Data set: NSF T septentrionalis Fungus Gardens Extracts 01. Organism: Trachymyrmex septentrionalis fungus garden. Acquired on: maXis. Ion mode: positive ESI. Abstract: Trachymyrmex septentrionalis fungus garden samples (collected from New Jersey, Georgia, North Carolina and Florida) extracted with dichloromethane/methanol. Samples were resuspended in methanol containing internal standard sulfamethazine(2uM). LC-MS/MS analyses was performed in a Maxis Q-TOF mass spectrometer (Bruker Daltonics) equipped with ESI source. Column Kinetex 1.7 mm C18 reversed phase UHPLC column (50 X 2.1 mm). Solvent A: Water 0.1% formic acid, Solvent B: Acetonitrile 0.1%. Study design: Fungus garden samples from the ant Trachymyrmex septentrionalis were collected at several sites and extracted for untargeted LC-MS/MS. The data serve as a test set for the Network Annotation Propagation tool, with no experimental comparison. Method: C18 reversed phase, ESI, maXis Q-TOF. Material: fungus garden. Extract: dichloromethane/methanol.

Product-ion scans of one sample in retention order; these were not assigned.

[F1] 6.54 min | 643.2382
279.0472:15 319.1162:15 319.1717:15 331.1317:16 347.2207:100 349.2379:44 417.6676:16 469.1842:16 470.4611:16 505.2564:17 505.3032:15 507.3983:14 510.2021:17 540.2324:19 550.2532:16 553.2790:21 555.2122:15 556.2328:24 581.2760:58 582.2845:59 583.2140:17 584.2307:20 599.2598:15 609.2830:37 610.2814:15 640.4002:37 641.4141:19 643.2327:25

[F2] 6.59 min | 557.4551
171.0837:17 183.1177:12 184.0716:26 197.1349:13 199.1519:21 203.1826:12 205.1184:13 225.1672:19 235.1721:13 236.0930:11 241.2042:14 249.1953:11 277.2083:14 289.2146:16 290.2229:13 319.1450:12 329.2474:12 335.1833:15 387.3319:12 438.7381:13 445.3372:11 472.3787:13 473.3564:14 525.2972:11 531.2258:11 539.4457:17 555.3325:16 557.4563:100

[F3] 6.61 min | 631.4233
184.0698:14 194.1658:14 198.1387:14 241.1439:15 272.0505:16 276.1520:11 303.1941:11 317.1815:32 318.1947:15 330.2014:11 335.1923:100 336.1922:16 337.1916:22 338.2597:11 353.1982:33 360.1340:11 375.1346:13 394.2111:12 411.2444:16 425.3447:11 455.2820:14 483.3860:18 497.6617:12 571.2527:21 600.2180:13 613.2621:14 614.4480:12 628.3893:11

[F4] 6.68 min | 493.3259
184.0726:17 203.0988:8 205.0897:9 211.1655:8 215.0772:8 220.1766:11 228.9822:8 241.1178:10 242.1335:15 243.2129:11 244.1369:9 273.0421:14 288.0635:10 293.2608:11 297.1214:10 297.2188:9 313.2668:8 321.2001:10 322.1648:14 349.0338:9 350.2001:8 353.3215:11 399.3254:8 415.2405:9 431.1154:9 474.3379:9 475.3112:8 493.3256:100

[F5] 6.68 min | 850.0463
184.0740:24 262.2337:4 289.1324:4 329.1622:4 337.1018:3 383.2007:3 406.1286:3 441.7452:5 469.2019:4 491.9197:4 495.3509:4 527.3876:4 549.3948:3 575.3118:3 588.4899:4 621.7213:4 655.2242:4 663.5161:5 693.4209:4 698.4266:4 701.2633:4 807.9966:100 809.0108:17 828.5331:4 829.4777:4 830.5439:4 846.5468:4 850.0345:4

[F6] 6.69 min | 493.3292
171.1115:11 174.0972:13 175.1493:10 176.1501:13 179.1037:9 184.0759:8 185.0913:10 191.0845:11 207.1656:9 225.1730:14 227.0602:11 237.1590:8 270.1650:9 275.1992:10 277.1566:9 279.1951:10 287.1770:13 290.2805:9 318.2092:12 336.1671:10 342.8788:10 381.7145:9 421.2783:11 429.1658:11 441.3038:11 450.2046:11 461.2799:9 493.3323:100

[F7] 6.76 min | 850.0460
183.1034:4 184.0733:34 280.1570:4 292.2027:6 312.9760:4 325.2845:4 347.2513:6 358.0611:4 449.2662:4 509.3230:4 515.2928:5 555.3238:4 576.6199:4 613.2255:4 645.4031:4 658.9233:4 669.4594:8 742.9366:4 756.4469:4 777.5339:4 808.0026:100 808.9907:22 809.9996:4 816.4973:4 831.5610:4 834.3446:4 846.4821:5 848.5063:8

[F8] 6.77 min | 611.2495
180.0528:6 188.1725:6 219.1691:6 239.1636:5 243.0651:5 245.1819:5 250.1064:5 297.1075:5 317.2079:10 319.7053:6 323.1163:6 342.1328:6 346.1674:6 364.1481:6 365.1361:9 411.3187:6 429.3451:7 520.3596:5 551.2321:14 552.2357:6 568.2808:6 580.2663:5 583.2944:5 585.2928:6 608.3448:6 609.2701:14 609.3939:10 611.2481:100

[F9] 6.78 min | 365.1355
184.0771:6 191.1003:7 195.0712:8 219.2164:8 229.0559:6 236.0859:6 236.1201:3 240.2661:4 243.0996:17 255.2013:5 268.1839:7 294.1701:8 313.1651:7 313.2008:6 316.1551:6 320.2316:7 321.3220:10 328.2301:4 339.1493:8 344.1803:7 358.7872:4 359.2339:6 363.1899:7 365.1339:100

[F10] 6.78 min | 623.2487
184.0768:8 203.1676:7 214.1481:7 284.1703:5 286.1155:6 299.1256:4 332.1599:4 351.2137:4 365.1262:8 381.2418:5 403.2257:4 424.3296:5 425.1246:5 425.3394:6 482.3924:7 519.2359:5 531.2218:4 563.2215:14 564.2275:7 565.2332:5 567.2304:7 579.2421:5 591.3650:4 595.2661:6 605.2278:5 607.2703:5 621.3788:10 623.2491:100

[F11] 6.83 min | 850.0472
184.0724:15 229.1427:5 262.2253:5 266.1281:4 277.0865:4 313.2799:4 317.2091:4 356.1905:5 365.1316:12 366.1449:4 371.2142:6 379.2524:4 380.2181:4 398.1332:4 505.8048:4 509.2744:4 509.3311:6 618.7169:5 649.4219:4 689.7974:5 738.4807:4 793.4686:4 808.0002:100 808.9957:18 809.0529:4 810.0050:4 817.4791:4 848.5379:5

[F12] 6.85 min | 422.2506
184.0757:17 196.1234:10 200.1017:9 217.0799:13 225.0290:13 225.1295:10 229.1556:12 240.1902:12 250.1006:23 251.0876:31 255.0555:12 259.0826:12 269.1064:27 295.1113:15 306.1187:10 310.1293:13 311.2341:9 319.1532:13 321.1428:14 322.1512:12 353.1935:10 362.2268:100 363.2391:17 365.1459:16 371.2128:16 381.2165:19 407.3152:12 422.2487:82

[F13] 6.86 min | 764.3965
184.0699:7 321.1439:6 348.1717:3 357.2072:3 362.2260:19 363.2413:6 365.1360:12 381.2175:4 421.2250:18 422.2517:100 423.2488:20 424.2504:5 495.2415:5 502.4127:3 505.3665:4 632.3989:4

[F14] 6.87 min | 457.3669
179.1467:3 184.0736:4 203.1475:6 203.1769:2 204.1787:2 205.1564:2 207.1784:3 217.1616:2 219.1733:3 221.1539:2 229.2100:2 235.1674:11 241.1523:4 249.1837:6 257.2719:3 267.2198:2 283.0753:2 285.2240:3 297.2164:2 303.2277:8 319.2443:2 347.2740:2 369.1928:2 411.3304:2 421.3406:2 439.3521:5 440.3542:7 457.3683:100

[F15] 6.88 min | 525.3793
191.1761:71 227.0640:96 241.1679:63 253.1028:52 266.9644:61 293.2046:81 297.1798:76 307.2531:70 321.2119:55 324.1583:74 335.2423:57 353.1687:52 353.2801:55 354.2123:76 405.0882:59 414.0721:65 414.3495:67 425.1818:52 449.3456:60 455.8367:64 456.3836:61 483.2563:59 487.2292:61 491.2891:54 500.2108:100 508.2675:62 523.3063:88 523.3425:68

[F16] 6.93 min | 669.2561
184.0763:9 197.1125:8 212.1122:8 221.1188:9 224.1683:8 323.6678:9 332.1667:9 358.1569:9 421.3035:8 427.6643:9 453.3563:31 469.3138:8 509.2173:10 526.7256:8 536.2842:8 545.2613:8 565.2728:14 578.2148:11 582.2451:100 583.2574:32 584.2498:8 609.1663:9 609.2377:21 635.3334:8 651.2371:16 654.2714:8 667.3887:13 667.4431:21

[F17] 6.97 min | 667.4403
184.0698:3 213.0921:2 279.1037:2 281.1480:3 297.1844:2 310.2001:2 367.1831:2 453.3551:6 466.3849:2 478.1814:2 484.3717:3 510.2348:2 529.3292:2 534.2299:2 551.2198:2 577.2007:3 582.2489:10 583.2500:3 584.2406:2 595.2169:10 596.2156:5 610.2344:3 621.2391:2 637.2288:3 638.2264:2 653.2581:2 665.4176:6 667.4388:100

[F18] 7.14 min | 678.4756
183.1272:22 184.0722:100 185.0755:32 191.1077:20 195.0005:25 221.1294:19 247.2001:31 258.0639:23 277.2011:20 291.2304:53 292.6798:19 297.2401:20 337.2300:20 351.2249:24 367.1482:19 369.2994:21 377.2241:18 379.2046:37 381.2267:23 399.1933:22 414.2809:19 497.2994:19 551.2905:20 579.9052:25 624.2668:18 649.4573:54 663.4828:23 676.2274:21

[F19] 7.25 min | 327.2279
215.1951:15 222.1072:11 227.1443:9 229.1442:10 235.0382:12 247.1993:8 257.1297:5 281.1798:10 283.0825:5 293.2091:28 323.8870:6 325.2132:15 325.7159:3 327.2291:100

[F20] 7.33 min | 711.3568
215.0933:12 217.1198:100 235.1292:16 239.1292:23 251.1587:12 259.1392:19 277.1404:19 278.1501:13 295.1563:24 313.2782:14 337.1787:18 345.2159:12 355.1730:15 359.1047:12 411.1775:12 443.1467:13 457.2084:41 457.2506:12 458.2181:14 467.3667:21 468.3879:14 479.1925:16 539.2047:41 651.3285:39 652.3350:17 679.3979:13 709.4327:34 711.3530:59

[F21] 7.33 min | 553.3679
184.0745:8 205.0136:8 209.0162:7 242.2911:11 244.0651:8 247.2392:8 259.1038:8 261.0367:8 333.1748:7 345.1877:7 366.1342:7 375.1573:8 385.0656:7 405.2142:8 414.3532:10 419.2914:7 426.3338:7 433.2475:8 473.3218:15 491.0417:7 493.2852:7 499.1769:7 520.3384:11 521.2442:8 521.3403:17 539.3022:11 551.3615:35 553.3755:100

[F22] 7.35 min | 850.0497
184.0726:23 185.0755:5 197.1262:4 221.1278:4 223.1001:5 239.1813:4 299.1707:5 300.2563:4 313.2855:4 381.2355:4 411.2759:6 424.7535:5 430.2532:4 453.3409:4 472.6892:4 510.3362:4 587.6479:6 592.3495:4 645.4152:4 675.9718:5 677.2094:4 748.4307:5 790.4193:4 792.4326:4 807.9993:100 809.0056:12 829.5640:4 848.5471:8

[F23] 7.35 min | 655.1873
169.0980:6 268.1459:5 460.4358:5 475.3366:6 480.1969:5 482.2881:5 493.0952:6 497.1403:7 507.1221:6 508.1280:5 522.1487:7 554.1549:7 566.2119:5 593.2330:5 595.1662:100 596.1790:21 597.1692:36 598.1774:15 599.1605:7 626.1478:14 627.1423:10 627.1917:7 628.1762:5 629.1427:6 642.1691:5 652.4758:7 653.2941:11 653.4131:12

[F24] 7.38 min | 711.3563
184.0730:28 189.1005:20 199.1089:13 203.0924:16 217.1207:100 237.2261:14 241.1019:16 295.1578:19 317.1482:14 347.2979:25 359.1899:15 365.1632:15 405.3507:14 409.3008:14 456.9199:13 467.3808:29 468.3740:26 509.3625:15 531.2922:16 539.2117:29 591.3215:16 649.3527:24 651.3416:37 693.4476:14 694.1747:15 709.4064:31 709.4913:27 711.3516:54

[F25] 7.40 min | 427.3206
175.1079:40 185.1300:31 186.1286:39 195.1377:36 197.1492:33 199.1457:34 201.1235:38 205.1592:33 207.1784:31 211.1523:43 218.0271:36 219.2040:33 221.0900:36 239.1259:36 239.1575:54 245.2250:31 247.2417:32 253.1977:40 273.2222:35 283.2000:31 299.2459:35 313.1412:31 333.1380:32 383.1701:34 383.2932:34 409.3032:69 409.3458:60 427.3175:100

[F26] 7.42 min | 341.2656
203.0832:8 213.1604:7 219.2156:6 247.0809:9 257.2643:16 259.0367:5 288.1526:6 292.2934:11 299.1396:12 308.2904:5 308.3253:6 315.1734:8 325.2137:7 341.2675:100

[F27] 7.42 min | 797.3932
184.0708:28 197.1304:16 243.1366:48 244.1395:13 275.2013:10 303.1566:26 304.1603:16 317.1782:18 321.1652:13 343.1992:14 363.1809:36 364.1852:15 377.2355:11 404.2362:14 421.3050:16 443.7189:10 469.3263:13 625.2649:14 626.2452:12 636.3933:10 691.4035:13 737.3668:25 738.3746:19 793.3923:11 794.3755:11 795.4619:21 795.5575:60 797.3926:100

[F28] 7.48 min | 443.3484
170.1065:21 173.1305:21 175.1490:27 181.1195:34 182.1124:19 185.0943:21 187.1079:25 189.0873:20 201.1263:24 203.1770:20 209.1324:27 226.1371:24 227.1529:24 227.1864:43 237.1150:22 247.0881:43 267.1750:23 283.2638:24 285.2043:20 287.1973:21 297.1969:22 340.3203:100 363.3128:23 394.2225:19 397.3329:19 407.3312:22 425.3571:28 440.3105:20

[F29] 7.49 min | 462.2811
181.1211:30 199.1454:10 208.1330:12 221.0883:10 224.0318:12 226.1414:26 228.1501:15 258.1070:11 259.2466:20 273.2046:13 277.1525:10 290.1425:13 294.1875:10 304.1553:10 313.2010:11 328.3094:10 335.1764:9 342.2450:12 349.1715:10 350.1544:17 351.1682:15 389.3317:11 401.3027:25 402.2627:40 403.2590:21 405.0983:10 417.2846:12 462.2790:100

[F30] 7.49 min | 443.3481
181.1233:34 187.1408:30 187.1664:31 190.1321:44 193.1232:35 201.1216:29 202.1341:28 208.1333:31 209.0304:28 213.1642:50 215.1804:80 217.1962:54 226.1409:39 243.0995:36 244.1757:35 252.1798:28 253.1918:33 255.1672:28 271.1660:69 279.1494:34 283.2607:41 286.1848:38 315.2090:35 330.2841:28 340.3314:100 345.2815:33 405.3541:42 424.3731:31

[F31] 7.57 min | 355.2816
221.8901:9 239.0538:15 256.0850:11 263.2444:8 275.1210:9 296.1937:8 321.1141:9 324.0671:8 334.1985:11 337.3520:4 340.3689:7 350.2217:10 355.2809:100

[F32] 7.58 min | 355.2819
183.1200:14 217.0752:15 243.0018:9 257.1259:11 310.3111:5 318.1973:14 322.3336:15 329.1974:16 336.2278:14 338.1458:13 353.1880:10 355.2783:100

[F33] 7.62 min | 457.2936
177.1668:3 190.1227:9 191.1237:3 191.1878:6 201.1939:4 202.0495:3 207.1394:4 208.1314:4 209.1155:10 215.1779:3 217.2074:7 218.1757:3 226.1451:14 244.2230:3 246.2316:3 247.2404:3 265.1972:3 280.2116:3 300.1663:4 329.2409:3 353.2588:3 369.2851:3 408.2703:3 422.3082:3 437.3386:3 447.7663:4 455.2942:3 457.2916:100

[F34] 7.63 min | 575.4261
175.1108:7 199.1497:12 235.2298:9 241.1930:7 244.0921:10 256.2114:8 285.2182:7 307.1496:9 315.2721:8 316.1762:9 317.2781:9 327.1989:8 354.3170:7 369.1840:8 382.3269:8 395.3646:45 396.3762:8 404.1776:7 407.3642:10 413.3777:31 414.3716:13 464.2756:8 483.3377:8 516.3311:13 517.3504:14 554.9090:8 573.3624:11 575.4200:100

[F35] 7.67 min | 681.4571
184.0749:8 228.1346:6 265.1024:6 273.0769:8 275.1073:9 279.2332:9 310.3132:8 313.2743:9 314.2818:7 325.2670:6 361.1757:6 362.1603:6 437.2927:6 500.4334:15 501.4338:10 517.2295:6 541.4118:7 559.0646:6 559.2341:6 597.2793:6 649.4672:8 651.4443:9 677.4807:8 678.4915:12 679.3655:14 679.4315:19 679.4767:28 681.4570:100

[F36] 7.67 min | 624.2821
184.0775:16 231.1397:15 377.2309:48 378.2285:20 437.3416:16 466.8563:16 477.9717:15 483.4011:22 492.2064:15 501.2224:19 503.2555:23 517.2256:19 518.2293:19 530.2650:24 531.2546:27 542.8005:17 546.2466:39 547.2556:36 548.2486:18 561.2072:15 563.2635:25 578.2158:15 581.2979:19 596.2862:18 606.2678:100 607.2643:43 621.3987:17 622.0287:39

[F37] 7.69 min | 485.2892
185.1227:41 191.1084:56 192.0540:43 197.1368:60 207.1434:43 213.1692:54 214.0354:51 216.1046:42 222.1155:48 235.0565:51 237.1282:70 242.1526:66 244.2215:42 260.1668:57 264.1239:87 289.1113:67 289.1394:50 309.2170:52 313.2558:46 336.0706:49 353.3434:67 368.2507:45 372.2785:41 379.0601:51 387.3278:54 395.3061:52 469.3293:58 482.3280:100

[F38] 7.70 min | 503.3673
175.1682:36 189.1214:100 207.1401:30 219.1374:36 223.1695:26 230.1549:33 267.0761:34 273.1428:26 276.1682:46 279.2308:42 357.1191:48 383.2951:41 383.3329:34 385.1369:38 406.2431:29 427.3271:34 442.3440:51 445.2831:37 445.3166:36 446.3127:26 459.2971:54 465.3050:48 471.3359:38 472.3400:37 473.2976:26 487.3644:46 496.3682:53 501.3676:71

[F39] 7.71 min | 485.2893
184.0878:85 203.1137:77 205.1336:81 208.1386:64 209.1313:82 210.1296:52 220.1689:52 225.0729:69 227.1021:58 233.1523:54 236.1533:69 249.1610:76 255.1442:59 256.0180:53 259.2033:58 265.1210:75 271.2438:52 291.2661:54 315.2386:100 335.1797:63 338.2130:52 357.3349:55 399.1820:64 409.3048:87 433.4829:54 451.4289:52 464.3462:57 467.3503:87

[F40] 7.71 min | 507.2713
193.0514:4 195.1378:7 201.1723:5 205.0791:6 205.1973:5 207.0668:4 207.1712:4 211.1440:7 249.1835:8 253.1302:8 302.1965:8 303.1938:5 303.2680:4 304.9535:4 336.1877:7 337.2833:6 363.2758:6 369.1888:6 369.6771:5 376.2603:5 392.2787:5 393.3073:5 395.3043:5 399.2772:5 422.1983:4 441.3799:5 504.3619:5 507.2720:100

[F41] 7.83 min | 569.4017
173.1401:9 178.0983:8 181.1069:9 235.2102:11 258.0723:8 260.1598:11 261.1393:8 263.1332:8 279.0604:10 298.1620:8 306.1372:10 323.2513:9 337.3100:8 353.2122:9 355.2580:8 378.2171:9 397.8465:8 419.2533:12 427.2168:10 442.3273:8 469.3677:8 477.3202:9 493.1913:8 566.3679:10 567.3168:9 567.3812:13 567.4188:9 569.4055:100

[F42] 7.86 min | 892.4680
194.0269:4 227.1750:4 238.1651:5 277.2221:4 280.2117:5 282.1507:5 297.2468:4 338.2084:6 356.2196:4 357.2393:4 398.2328:4 436.0901:4 455.3040:5 466.1278:5 476.2563:4 491.1677:4 565.3540:4 587.6730:4 607.3151:5 747.5867:4 770.5562:4 773.5543:4 832.4413:19 833.4490:4 858.5998:4 889.5187:7 890.5748:6 892.4650:100

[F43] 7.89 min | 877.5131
184.0728:13 199.1405:5 201.1282:5 239.1419:5 261.2235:5 298.1580:5 313.2745:5 370.2690:6 382.1547:6 419.1525:6 424.7543:5 431.3229:5 436.2745:5 477.3867:6 572.3327:5 574.3065:7 603.3586:5 604.4142:5 613.4674:5 621.2827:6 703.4126:5 761.8384:5 842.5478:5 855.6215:5 874.5323:5 875.5002:12 875.5953:6 877.5115:100

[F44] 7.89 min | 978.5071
207.1137:8 231.1355:6 243.1327:7 277.2099:5 315.2253:6 365.2293:7 381.1511:5 381.3002:5 383.3218:6 424.2401:10 424.2671:5 439.2631:5 450.2708:7 457.7727:7 469.3024:7 481.3329:5 484.2547:6 501.3542:6 527.4054:5 918.4754:16 919.4681:6 919.5103:5 923.4703:8 937.5325:6 949.6524:5 975.6055:5 976.5840:10 978.5091:100

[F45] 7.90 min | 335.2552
169.1066:13 175.1501:13 199.1085:17 224.1260:100 225.1277:9 259.1719:11 261.1794:13 275.1279:11 302.2849:6 329.2018:7 333.2327:5

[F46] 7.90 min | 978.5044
251.1848:6 309.1978:6 327.2921:6 362.2873:6 365.2334:6 486.9308:7 493.3540:6 494.3815:6 495.2823:8 515.3687:7 521.4052:6 545.3962:7 551.4292:7 553.3637:6 563.3022:7 569.3989:6 618.3796:7 725.4399:7 801.4609:6 918.4716:22 919.4703:6 920.4985:9 921.4341:6 975.5779:8 975.6693:8 976.5023:9 976.6334:10 978.5043:100

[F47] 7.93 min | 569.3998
226.9593:3 248.1360:3 255.0498:4 257.0389:4 263.1460:3 281.0717:4 284.1448:3 301.2033:5 309.1571:4 327.2835:3 339.1297:4 340.2151:11 365.0885:3 366.1992:3 379.3004:3 385.3124:4 404.0842:4 416.2827:4 458.0844:3 466.2644:3 488.3800:3 507.4049:4 510.3607:4 513.2832:3 550.2753:3 567.2585:4 567.4487:4 569.4029:100

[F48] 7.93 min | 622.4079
296.1263:4 297.1447:4 311.9647:4 335.2221:6 352.1480:6 479.2499:7 494.2696:6 503.2516:4 505.2218:14 519.2494:5 521.2480:4 533.2659:5 536.2298:6 537.2406:10 552.2685:100 553.2795:16 558.0225:4 563.2551:7 564.2427:4 565.2803:87 566.2822:8 592.2668:5 593.2748:11 605.2321:6 619.3984:5 619.4453:8 620.3977:5 622.4049:6

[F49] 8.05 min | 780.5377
184.0730:41 239.2390:9 241.1360:6 256.9586:7 278.2139:7 301.8734:7 313.2794:17 318.1484:21 347.2552:8 383.2573:6 440.2026:6 467.3713:100 468.3770:37 469.3854:6 485.1258:6 521.4216:17 572.4747:8 589.4819:87 590.3865:10 590.4825:20 630.4067:44 631.4158:30 632.4165:9 777.4962:7 777.5425:9 778.4576:6 778.5325:7 778.5769:6

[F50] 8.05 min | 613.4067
191.1379:14 215.1798:14 217.1512:24 225.9734:16 270.0698:15 271.0710:15 280.2272:14 291.1682:17 306.1605:15 333.2408:20 343.1755:19 381.1334:25 401.1150:14 411.3516:19 439.3557:23 466.3334:16 489.3481:14 518.2277:14 550.2481:16 552.3847:48 553.3729:14 592.2705:14 594.2700:16 595.1113:14 610.2772:16 611.2888:17 611.4319:20 613.4011:100

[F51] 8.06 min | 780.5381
184.0706:15 190.0452:4 198.1420:5 259.2047:5 277.2129:7 313.2666:5 314.2772:5 318.1487:5 336.1546:8 392.1857:13 393.1754:4 467.3723:100 468.3788:21 521.4169:7 522.4280:8 523.4178:5 532.4456:4 571.4638:4 589.4799:48 590.4883:18 591.4828:5 592.4913:5 630.4090:31 631.4204:11 693.9957:6 712.4835:8 777.5643:6 778.4948:5
